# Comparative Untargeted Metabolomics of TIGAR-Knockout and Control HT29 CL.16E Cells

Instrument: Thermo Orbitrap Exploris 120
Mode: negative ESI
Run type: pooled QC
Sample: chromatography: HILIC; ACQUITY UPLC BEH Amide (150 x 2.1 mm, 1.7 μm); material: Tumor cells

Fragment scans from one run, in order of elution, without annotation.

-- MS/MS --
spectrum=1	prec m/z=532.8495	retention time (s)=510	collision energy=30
#m/z|I
61.988|4
78.959|11
96.970|3
116.929|2
120.969|2
135.046|8
135.945|3
162.844|3
201.072|9
202.079|100
203.086|45
412.820|2
488.844|3
496.781|9
514.771|14
515.782|3
532.851|25

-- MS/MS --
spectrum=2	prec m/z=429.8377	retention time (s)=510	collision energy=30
#m/z|I
50.033|3
116.929|26
117.929|4
126.056|3
153.067|4
165.067|7
201.071|8
202.079|100
203.086|53
259.721|3
292.132|5
310.140|3
412.824|46

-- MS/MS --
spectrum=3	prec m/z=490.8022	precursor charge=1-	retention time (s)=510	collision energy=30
#m/z|I
177.089|2
184.133|2
194.849|3
201.071|11
202.055|5
202.079|100
203.087|47
232.848|2
312.369|3
312.993|3
490.806|4

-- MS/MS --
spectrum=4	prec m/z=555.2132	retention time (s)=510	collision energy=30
#m/z|I
201.072|8
202.079|100
203.086|56
209.889|3
273.893|3
339.198|15

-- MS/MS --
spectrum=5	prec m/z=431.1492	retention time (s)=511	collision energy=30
#m/z|I
73.029|3
85.029|4
116.929|8
119.017|5
126.056|3
153.067|7
165.067|8
201.071|2
202.079|21
203.087|9
223.145|4
249.124|7
267.135|5
292.130|4
310.139|3
412.824|100
413.824|26

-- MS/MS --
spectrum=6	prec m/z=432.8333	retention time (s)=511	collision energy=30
#m/z|I
80.966|3
119.017|3
201.071|8
202.079|100
202.102|5
203.086|52
413.823|8
414.823|22

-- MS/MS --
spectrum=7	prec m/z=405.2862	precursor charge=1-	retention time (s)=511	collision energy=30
#m/z|I
116.117|3
168.096|3
201.070|10
202.079|100
203.087|50
396.150|3
399.420|3

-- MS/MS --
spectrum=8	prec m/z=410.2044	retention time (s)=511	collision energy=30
#m/z|I
61.988|4
116.929|5
201.073|8
202.079|100
203.086|57

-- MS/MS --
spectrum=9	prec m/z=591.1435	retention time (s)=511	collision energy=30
#m/z|I
97.125|3
201.071|9
202.079|100
203.086|51
339.152|3
339.199|20
340.201|3
572.751|5

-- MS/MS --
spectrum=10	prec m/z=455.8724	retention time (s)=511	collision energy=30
#m/z|I
201.071|7
202.079|100
202.102|6
203.087|50
455.869|6

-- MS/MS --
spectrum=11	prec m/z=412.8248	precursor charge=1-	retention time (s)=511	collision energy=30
#m/z|I
61.988|5
78.959|4
116.929|4
117.929|2
122.062|1
135.945|5
196.993|2
201.072|4
202.079|49
203.086|27
221.030|3
230.104|1
314.872|2
377.196|1
394.837|8
395.802|2
412.824|100

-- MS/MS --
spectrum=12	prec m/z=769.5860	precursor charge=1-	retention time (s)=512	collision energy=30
#m/z|I
112.897|3
177.008|3
201.072|9
202.055|6
202.079|100
202.102|6
203.087|55
255.232|16
295.265|8
